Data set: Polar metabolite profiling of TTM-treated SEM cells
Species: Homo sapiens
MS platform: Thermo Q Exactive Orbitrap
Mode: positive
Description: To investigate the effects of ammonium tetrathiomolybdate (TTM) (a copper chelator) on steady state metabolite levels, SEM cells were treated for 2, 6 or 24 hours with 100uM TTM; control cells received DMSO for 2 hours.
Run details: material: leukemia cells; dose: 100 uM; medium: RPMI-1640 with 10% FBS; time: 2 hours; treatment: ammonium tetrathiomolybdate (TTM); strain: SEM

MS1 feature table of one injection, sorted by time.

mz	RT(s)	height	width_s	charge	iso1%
358.099	677	1.4e5	32	-	-
308.070	677	1.4e5	9	-	-
412.089	677	9.8e4	25	-	-
379.099	677	9.3e4	33	-	-
498.148	677	9.3e4	10	-	-
390.066	677	8.7e4	12	-	-
267.062	678	2.1e5	24	-	-
329.049	678	2.1e5	30	-	-
344.062	678	1.9e5	52	-	-
508.132	678	1.6e5	30	-	-
331.078	678	1.3e5	33	-	-
181.061	678	1.2e5	69	-	-
421.109	678	1.1e5	15	-	-
367.135	678	1.0e5	16	-	-
286.250	678	1.0e5	15	-	-
149.060	678	9.7e4	14	-	-
309.102	678	7.9e4	8	-	-
382.099	679	2.9e5	83	-	-
386.073	679	1.6e5	41	-	-
410.094	679	1.3e5	130	-	-
484.278	679	1.0e5	16	-	-
301.056	679	9.1e4	8	-	-
242.642	681	7.4e5	20	2	23
365.111	681	7.0e5	9	-	-
411.126	681	6.2e5	18	-	-
181.046	681	2.0e5	14	-	-
370.099	681	1.9e5	67	-	-
364.115	681	1.8e5	7	-	-
386.130	681	1.5e5	28	-	-
213.051	681	1.4e5	22	-	-
203.067	681	1.2e5	26	-	-
241.046	681	1.1e5	11	-	-
103.131	681	1.0e5	102	-	-
288.072	682	7.9e5	27	1	13
343.078	682	8.7e4	16	-	-
118.065	682	7.7e4	9	-	-
346.078	683	3.3e5	72	-	-
363.050	683	2.8e5	16	-	-
361.089	683	2.4e5	18	-	-
289.067	683	2.2e5	21	-	-
404.141	683	1.1e5	22	-	-
317.109	683	1.1e5	11	-	-
391.081	684	2.1e5	15	-	-
112.095	684	9.6e4	148	-	-
181.009	685	3.0e5	37	-	-
347.109	685	1.1e5	21	-	-
259.057	685	1.1e5	20	-	-
164.007	685	8.7e4	8	-	-
472.111	685	8.3e4	28	-	-
373.089	686	7.7e4	15	-	-
301.056	688	8.0e4	13	-	-
337.125	689	1.6e5	19	-	-
245.114	689	1.0e5	58	-	-
146.082	689	8.6e4	16	-	-
74.060	689	8.2e4	162	-	-
444.114	689	7.6e4	8	-	-
243.062	690	2.6e5	14	-	-
310.078	691	7.8e5	16	-	-
319.078	691	1.8e5	20	-	-
708.513	691	1.6e5	23	-	-
354.084	691	1.4e5	34	-	-
344.110	691	1.3e5	19	-	-
295.086	691	1.2e5	9	-	-
255.009	691	1.1e5	25	-	-
349.089	691	1.1e5	16	-	-
494.116	691	1.1e5	73	-	-
400.110	691	1.0e5	56	-	-
262.057	691	1.0e5	29	-	-
405.114	691	8.9e4	5	-	-
474.088	691	8.8e4	6	-	-
470.116	691	8.7e4	12	-	-
442.099	691	8.6e4	6	-	-
313.067	692	4.2e5	12	-	-
434.094	692	2.1e5	53	-	-
174.998	692	1.8e5	26	-	-
452.105	692	1.7e5	91	-	-
380.083	692	1.6e5	88	-	-
298.077	692	1.5e5	35	-	-
211.020	692	1.4e5	25	-	-
181.098	692	1.4e5	76	-	-
303.033	692	1.4e5	12	-	-
302.051	692	1.3e5	56	-	-
187.036	692	1.2e5	8	-	-
269.100	692	1.1e5	53	-	-
398.094	692	9.9e4	26	-	-
152.035	692	9.6e4	72	-	-
384.094	692	8.9e4	14	-	-
309.102	692	7.4e4	12	-	-
364.100	694	1.0e5	9	-	-
621.321	695	1.1e5	12	-	-
253.104	695	1.1e5	37	-	-
438.380	695	7.9e4	9	-	-
280.067	696	3.6e5	43	-	-
200.041	696	1.7e5	13	-	-
164.129	696	1.6e5	50	-	-
156.991	696	1.6e5	14	-	-
238.039	696	1.2e5	6	-	-
348.057	696	1.0e5	20	-	-
188.092	696	9.4e4	52	-	-
405.067	696	8.5e4	28	-	-
383.130	696	8.3e4	23	-	-
154.050	696	8.1e4	63	-	-
318.046	697	4.6e5	48	-	-
443.053	697	3.4e5	11	-	-
340.089	697	3.2e5	21	-	-
165.051	697	2.1e5	12	-	-
404.083	697	1.7e5	77	-	-
465.036	697	1.6e5	12	-	-
323.046	697	1.5e5	8	-	-
160.181	697	1.3e5	22	-	-
274.042	697	1.3e5	16	-	-
300.036	697	1.3e5	33	-	-
228.976	697	1.2e5	12	-	-
403.099	697	1.0e5	22	-	-
244.082	697	9.4e4	15	-	-
213.036	698	2.9e5	15	-	-
124.042	698	2.6e5	16	-	-
82.014	698	2.5e5	18	-	-
158.045	698	2.1e5	88	-	-
619.168	698	1.8e5	16	-	-
190.035	698	1.1e5	26	-	-
182.078	698	1.1e5	20	-	-
345.046	698	1.0e5	33	-	-
252.030	698	9.9e4	13	-	-
247.046	698	9.8e4	13	-	-
194.031	698	9.8e4	8	-	-
619.950	698	9.2e4	13	-	-
315.068	698	9.2e4	9	-	-
303.072	698	8.3e4	7	-	-
151.087	698	8.1e4	37	-	-
197.023	699	2.0e5	15	-	-
141.051	699	2.0e5	16	-	-
243.135	699	1.8e5	49	-	-
165.068	699	1.3e5	18	-	-
198.040	699	1.2e5	26	-	-
710.367	699	9.7e4	12	-	-
236.052	701	2.7e5	14	-	-
211.003	701	2.2e5	21	-	-
710.080	701	1.8e5	43	-	-
196.026	701	1.6e5	15	-	-
190.072	701	1.5e5	23	-	-
118.065	701	8.6e4	414	-	-
536.167	701	7.7e4	114	-	-
251.116	702	2.0e5	15	-	-
314.051	702	1.4e5	53	-	-
307.078	703	4.6e5	14	-	-
240.072	703	3.7e5	13	-	-
245.027	703	3.7e5	15	-	-
203.151	703	2.6e5	26	-	-
709.937	703	2.0e5	30	-	-
613.161	703	1.9e5	19	-	-
375.056	703	1.9e5	27	-	-
223.045	703	1.7e5	13	-	-
268.067	703	1.2e5	53	-	-
709.794	703	1.0e5	26	-	-
115.087	703	9.3e4	33	-	-
504.009	703	8.5e4	14	-	-
187.024	703	8.3e4	6	-	-
212.112	703	7.6e4	9	-	-
716.985	704	2.2e5	18	-	-
454.099	704	1.4e5	18	-	-
507.948	704	1.3e5	18	-	-
216.051	708	4.5e5	25	-	-
391.088	708	1.0e5	32	-	-
508.945	708	1.0e5	15	-	-
506.946	709	4.9e5	18	-	-
547.974	709	4.4e5	18	1	27
561.971	709	9.7e4	13	-	-
528.944	709	8.8e4	18	-	-
207.109	710	6.8e5	39	-	-
506.961	710	3.7e5	22	-	-
290.051	710	2.9e5	29	-	-
523.974	710	2.0e5	20	-	-
530.036	710	1.1e5	18	-	-
329.049	710	1.1e5	19	-	-
114.055	710	8.6e4	58	-	-
257.092	711	2.7e5	13	-	-
249.072	711	1.4e5	21	-	-
343.067	711	1.3e5	35	-	-
245.077	711	1.0e5	15	-	-
229.032	711	9.8e4	11	-	-
147.029	711	8.2e4	11	-	-
375.104	712	2.3e5	18	-	-
175.024	712	2.0e5	12	-	-
256.031	712	1.3e5	13	-	-
712.079	712	8.6e4	21	-	-
193.035	713	3.0e5	12	-	-
230.991	713	1.9e5	13	-	-
261.072	713	1.3e5	15	-	-
444.033	715	5.3e5	20	-	-
144.066	715	5.1e5	94	-	-
440.105	715	1.0e5	118	-	-
322.078	716	7.1e5	18	1	13
211.108	716	5.7e5	58	-	-
126.055	716	5.1e5	93	-	-
271.057	716	3.5e5	39	-	-
213.088	716	2.5e5	46	-	-
289.115	716	1.4e5	12	-	-
712.222	716	1.2e5	38	-	-
710.223	716	8.9e4	16	-	-
